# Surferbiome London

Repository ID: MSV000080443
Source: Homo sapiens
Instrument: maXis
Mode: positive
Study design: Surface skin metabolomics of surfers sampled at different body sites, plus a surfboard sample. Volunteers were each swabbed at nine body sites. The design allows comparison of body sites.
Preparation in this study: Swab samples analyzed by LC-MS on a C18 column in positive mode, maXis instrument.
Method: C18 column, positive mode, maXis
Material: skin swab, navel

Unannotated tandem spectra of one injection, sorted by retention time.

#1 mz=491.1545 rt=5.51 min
[105.0316,13],
[132.0992,2],
[149.0596,15],
[150.0627,6],
[160.9889,5],
[178.9998,4],
[197.0100,3],
[267.0551,4],
[285.0648,2],
[334.0973,100],
[335.0982,12],
[336.1010,2],
[353.0711,2],
[371.0820,5],
[389.0885,3],
[475.1070,12],
[476.1113,3]

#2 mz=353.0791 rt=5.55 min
[97.0587,17],
[97.0978,14],
[103.0752,19],
[107.0874,16],
[109.0983,19],
[147.1129,14],
[149.0577,17],
[149.1330,17],
[151.0966,18],
[154.1263,14],
[157.1044,22],
[158.1376,14],
[160.1160,18],
[175.1451,20],
[177.0523,13],
[191.1395,15],
[206.1452,14],
[226.0903,15],
[241.1646,16],
[255.1766,17],
[290.2063,15],
[295.2773,16],
[301.2230,14],
[318.2127,15],
[333.2401,13],
[337.2391,15],
[351.2196,25],
[353.0782,100]

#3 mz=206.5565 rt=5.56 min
[105.0312,100],
[126.9830,27],
[137.1444,8],
[147.9942,29],
[160.9926,29],
[162.0005,24],
[162.0840,10],
[164.9104,16],
[165.1019,28],
[176.0942,29],
[179.0017,54],
[179.9978,26],
[189.0401,8],
[195.0480,34],
[196.0292,35],
[197.0162,19],
[197.9543,6],
[199.0269,38],
[200.9807,14]

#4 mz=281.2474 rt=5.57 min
[95.0825,52],
[97.0989,100],
[98.1014,46],
[109.1004,33],
[111.1162,39],
[113.0965,34],
[119.0826,40],
[123.0823,64],
[124.1409,40],
[129.0862,32],
[133.1024,86],
[147.1191,36],
[151.1547,35],
[161.1340,32],
[175.0716,33],
[175.1479,33],
[185.1548,33],
[193.1566,63],
[204.1807,53],
[207.1398,34],
[207.1703,34],
[215.0208,32],
[216.0685,38],
[217.1979,51],
[245.2259,33],
[263.2354,38],
[264.2398,33],
[265.1434,35]

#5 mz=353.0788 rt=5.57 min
[95.0850,29],
[97.0627,33],
[135.0809,28],
[137.1306,29],
[139.1234,31],
[145.1018,27],
[147.1178,33],
[149.1306,28],
[151.1449,31],
[159.1130,27],
[161.1339,28],
[182.1512,32],
[183.0968,32],
[215.0908,27],
[225.1111,29],
[225.1410,27],
[248.1761,28],
[293.0757,33],
[294.1888,27],
[315.1938,28],
[316.1914,32],
[321.2448,47],
[331.3035,31],
[334.6715,31],
[335.3301,29],
[351.2156,48],
[351.2570,29],
[353.0817,100]

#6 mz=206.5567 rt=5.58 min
[76.8788,34],
[105.0323,100],
[106.0388,43],
[123.0779,28],
[134.0612,44],
[137.0607,25],
[149.1015,27],
[160.9911,46],
[165.1404,39],
[166.0971,25],
[177.1027,25],
[178.9951,33],
[189.0949,15],
[195.0511,44],
[196.1156,41],
[197.0148,30],
[199.0383,17],
[202.0560,20],
[204.0554,52]

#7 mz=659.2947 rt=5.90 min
[89.0583,3],
[95.0836,3],
[133.0851,3],
[169.1209,3],
[173.1310,3],
[175.0952,3],
[177.1145,4],
[193.1572,2],
[213.1667,2],
[231.1306,3],
[233.0577,2],
[240.2405,2],
[289.1157,9],
[313.2771,3],
[331.2852,2],
[337.1047,14],
[338.1107,5],
[343.2288,2],
[345.1797,100],
[346.1843,11],
[347.1877,2],
[409.3139,2],
[451.3192,2],
[453.3310,2],
[539.3719,2],
[623.3780,4],
[641.3594,4],
[657.4374,3]

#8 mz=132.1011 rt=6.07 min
[86.0934,31],
[87.0996,8],
[111.0211,14],
[113.0557,11],
[113.9346,4],
[113.9602,8],
[114.9724,10],
[132.0997,100]

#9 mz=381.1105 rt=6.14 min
[105.0709,13],
[119.0847,10],
[149.1308,13],
[164.0770,13],
[170.0582,12],
[175.0139,9],
[181.0986,11],
[183.1050,12],
[184.0666,12],
[201.1586,9],
[208.1941,15],
[214.1708,10],
[283.2896,10],
[311.1679,9],
[319.2673,9],
[321.2772,13],
[323.3113,9],
[332.2870,12],
[339.0060,10],
[339.1964,9],
[361.2762,10],
[361.3139,14],
[363.2507,9],
[363.2977,12],
[365.2606,14],
[379.1594,9],
[379.2368,14],
[381.1104,100]

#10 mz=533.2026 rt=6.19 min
[105.0328,22],
[106.0363,3],
[149.0597,6],
[160.9905,5],
[163.0751,28],
[164.0795,6],
[193.0845,3],
[197.0103,3],
[240.0885,2],
[261.0795,2],
[301.1078,7],
[319.0467,4],
[351.1470,2],
[362.1291,100],
[363.1311,13],
[364.1282,2],
[381.1024,5],
[382.1009,2],
[399.1121,10],
[400.1114,4],
[503.1380,22],
[504.1423,7],
[505.1428,3],
[521.1557,4],
[522.1549,4]

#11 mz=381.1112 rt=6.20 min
[93.0665,11],
[95.0474,10],
[95.0813,10],
[97.0629,9],
[105.0649,8],
[109.1131,9],
[133.0897,10],
[163.0983,8],
[163.1161,8],
[167.0853,9],
[170.0429,10],
[170.1103,10],
[173.0918,10],
[184.0641,8],
[195.1429,9],
[208.1657,8],
[209.1506,8],
[241.1993,9],
[243.1946,9],
[269.2099,8],
[281.1461,8],
[289.2428,9],
[291.2070,9],
[339.2114,8],
[343.2800,9],
[347.3062,8],
[379.2527,10],
[381.1108,100]

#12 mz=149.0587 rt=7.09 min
[93.0664,5],
[99.1240,7],
[105.0303,25],
[108.0813,7],
[118.9625,6],
[122.0721,6],
[125.1174,8],
[149.0597,100]

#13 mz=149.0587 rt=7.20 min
[89.1145,6],
[93.9023,9],
[105.0327,35],
[105.1155,4],
[106.0387,8],
[108.0564,9],
[149.0591,100]

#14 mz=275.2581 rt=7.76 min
[90.0609,25],
[91.0503,24],
[95.0946,24],
[99.0823,38],
[131.1016,22],
[159.1365,20],
[168.9399,3],
[176.1171,26],
[177.1634,27],
[188.1665,25],
[204.0925,40],
[206.9936,25],
[219.1237,35],
[241.1892,17],
[255.9392,21],
[257.1299,26],
[257.2470,65],
[258.2505,100],
[269.0133,21]

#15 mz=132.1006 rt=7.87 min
[86.0945,100],
[100.0145,3],
[110.0179,15],
[111.0168,15],
[121.0228,5],
[132.0993,94]

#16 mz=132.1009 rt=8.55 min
[86.0948,100],
[86.9214,2],
[86.9381,8],
[120.0218,12],
[132.1002,72]

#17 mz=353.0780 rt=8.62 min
[86.1042,40],
[107.0874,31],
[114.0874,34],
[151.0911,28],
[152.0970,36],
[174.1049,43],
[176.1304,56],
[181.1518,44],
[207.0996,30],
[239.8607,25],
[293.1770,25],
[294.1512,22],
[296.7480,34],
[304.8114,4],
[309.3362,28],
[316.2019,34],
[326.6506,4],
[331.2980,34],
[333.2111,48],
[334.2969,34],
[334.3224,42],
[335.2571,35],
[351.1761,36],
[351.2138,88],
[353.0816,100]

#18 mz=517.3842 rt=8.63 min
[95.0879,9],
[113.0557,9],
[121.1010,9],
[122.0918,8],
[135.1151,20],
[165.1326,9],
[169.1183,10],
[181.1545,17],
[233.0779,10],
[233.1082,9],
[245.1446,9],
[260.1672,11],
[261.1452,82],
[262.1531,16],
[290.1962,13],
[313.2636,8],
[337.0953,12],
[353.1830,9],
[378.3271,12],
[405.4476,9],
[419.1503,10],
[455.3083,10],
[479.4579,11],
[481.4012,9],
[483.8816,10],
[484.3977,10],
[515.3609,31],
[517.3871,100]

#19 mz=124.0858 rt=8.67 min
[93.9969,7],
[106.0594,3],
[124.0865,100]

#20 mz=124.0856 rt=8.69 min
[101.1250,6],
[106.0716,4],
[112.0350,6],
[124.0857,100]

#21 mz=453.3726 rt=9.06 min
[93.9563,23],
[95.0827,26],
[109.0998,38],
[121.1011,20],
[123.1129,34],
[125.0595,21],
[137.1308,71],
[171.1169,22],
[179.1785,29],
[189.1624,26],
[191.1768,29],
[201.1621,27],
[203.1780,62],
[204.1807,34],
[213.1617,31],
[217.1903,20],
[233.1496,22],
[235.1766,22],
[239.1931,21],
[261.1846,21],
[262.2008,23],
[276.2044,20],
[393.3518,58],
[394.3542,46],
[394.4295,24],
[421.3468,24],
[435.3687,21],
[453.3749,100]

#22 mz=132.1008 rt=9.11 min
[85.9973,12],
[86.0941,80],
[86.1190,12],
[87.0995,11],
[100.1022,3],
[112.0120,14],
[115.0812,11],
[132.0994,100]

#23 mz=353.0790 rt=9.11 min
[103.0694,30],
[138.0681,18],
[161.0609,23],
[173.1413,26],
[216.9228,26],
[217.0545,22],
[221.1119,29],
[223.0700,28],
[225.1441,27],
[226.1385,23],
[226.9493,24],
[231.1399,31],
[267.3276,20],
[269.8916,18],
[275.1024,27],
[290.2846,27],
[292.9289,33],
[293.1740,26],
[333.1644,19],
[334.2029,23],
[334.3083,21],
[334.6573,16],
[335.2066,23],
[335.3485,30],
[350.7260,19],
[351.2112,100],
[351.2548,30],
[353.0831,55]

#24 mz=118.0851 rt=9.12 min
[118.0856,100],
[118.1098,22]

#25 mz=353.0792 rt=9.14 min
[99.0410,21],
[151.0914,19],
[152.0973,31],
[153.0869,16],
[153.1607,29],
[175.1534,8],
[178.1228,17],
[181.1173,23],
[183.0997,18],
[197.0551,11],
[203.1229,17],
[215.0881,12],
[219.0683,21],
[264.2943,32],
[293.1706,21],
[305.8852,7],
[312.3331,18],
[317.2035,21],
[334.9556,15],
[335.2213,20],
[335.2977,22],
[342.7679,13],
[348.9414,10],
[349.3203,10],
[351.1170,12],
[351.2148,100],
[351.2598,22],
[353.0808,24]

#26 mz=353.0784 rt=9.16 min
[90.0592,18],
[101.0580,15],
[116.1134,15],
[151.0912,11],
[152.0089,12],
[152.0971,12],
[174.8744,13],
[190.0858,12],
[224.7981,12],
[226.9521,13],
[230.1104,10],
[237.1378,11],
[246.1604,10],
[254.1586,11],
[267.2657,12],
[295.1443,12],
[311.0904,13],
[312.3328,13],
[317.3129,13],
[334.2956,18],
[334.3807,18],
[335.3046,14],
[336.2116,14],
[351.1229,12],
[351.1796,22],
[351.1863,17],
[351.2142,100],
[353.0783,61]

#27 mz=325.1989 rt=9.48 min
[87.0381,11],
[90.9748,25],
[138.9989,11],
[158.9785,12],
[182.8384,1],
[188.0219,13],
[189.0947,10],
[211.0428,10],
[227.7940,12],
[239.9805,13],
[258.0359,6],
[267.1451,7],
[269.1306,6],
[284.9240,2],
[291.1551,14],
[291.1992,11],
[303.1025,11],
[307.1582,3],
[307.2383,12],
[319.7746,5],
[323.1497,8],
[325.1987,100]

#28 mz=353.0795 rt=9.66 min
[90.9747,11],
[97.0648,18],
[151.0988,15],
[162.0515,13],
[163.0754,13],
[175.1008,12],
[186.1410,10],
[201.1136,14],
[213.0146,10],
[216.9215,13],
[217.0824,13],
[226.1357,9],
[226.9471,10],
[236.8597,11],
[237.1106,10],
[252.1253,10],
[272.2646,11],
[292.1608,14],
[295.1613,11],
[297.2933,14],
[331.3095,11],
[333.1719,15],
[336.2959,10],
[349.7776,14],
[351.1451,17],
[351.1721,12],
[351.2131,100],
[353.0791,42]

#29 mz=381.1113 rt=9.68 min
[87.0384,66],
[152.0925,47],
[158.9639,61],
[168.1738,48],
[173.1153,68],
[174.9378,53],
[176.0675,57],
[190.0203,59],
[196.9771,53],
[222.0856,57],
[223.0880,72],
[232.1536,45],
[233.0298,55],
[242.1386,53],
[244.1750,60],
[269.1738,46],
[315.1818,54],
[320.1454,60],
[321.1242,58],
[333.2227,38],
[337.1969,45],
[338.1247,64],
[341.1360,50],
[361.2688,55],
[362.3086,48],
[367.2060,56],
[379.1618,100],
[379.2874,42]

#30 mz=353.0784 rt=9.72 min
[82.9391,13],
[128.1484,18],
[135.9530,20],
[151.0986,12],
[152.1242,20],
[165.1047,12],
[170.9588,13],
[171.1148,14],
[173.1555,19],
[183.0431,13],
[216.9225,27],
[217.0896,17],
[219.0623,13],
[226.9544,25],
[229.1074,17],
[231.1368,17],
[291.1285,15],
[305.1310,23],
[323.9370,12],
[334.2936,22],
[335.2866,13],
[335.8947,26],
[337.2659,26],
[351.1168,17],
[351.1759,28],
[351.2139,100],
[351.2627,12],
[353.0782,31]

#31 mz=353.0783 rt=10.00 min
[101.0689,18],
[115.0704,9],
[148.1441,10],
[149.0553,13],
[170.9950,10],
[192.0116,8],
[202.0219,7],
[217.0366,11],
[220.9283,7],
[230.1494,8],
[246.8749,8],
[252.8575,9],
[264.9081,7],
[266.9113,8],
[267.8800,7],
[272.0278,9],
[273.1700,7],
[278.8866,11],
[284.8470,8],
[301.8788,9],
[304.7835,7],
[322.8784,10],
[324.1441,7],
[347.1755,7],
[347.7684,10],
[349.3568,7],
[351.2162,18],
[353.0794,100]
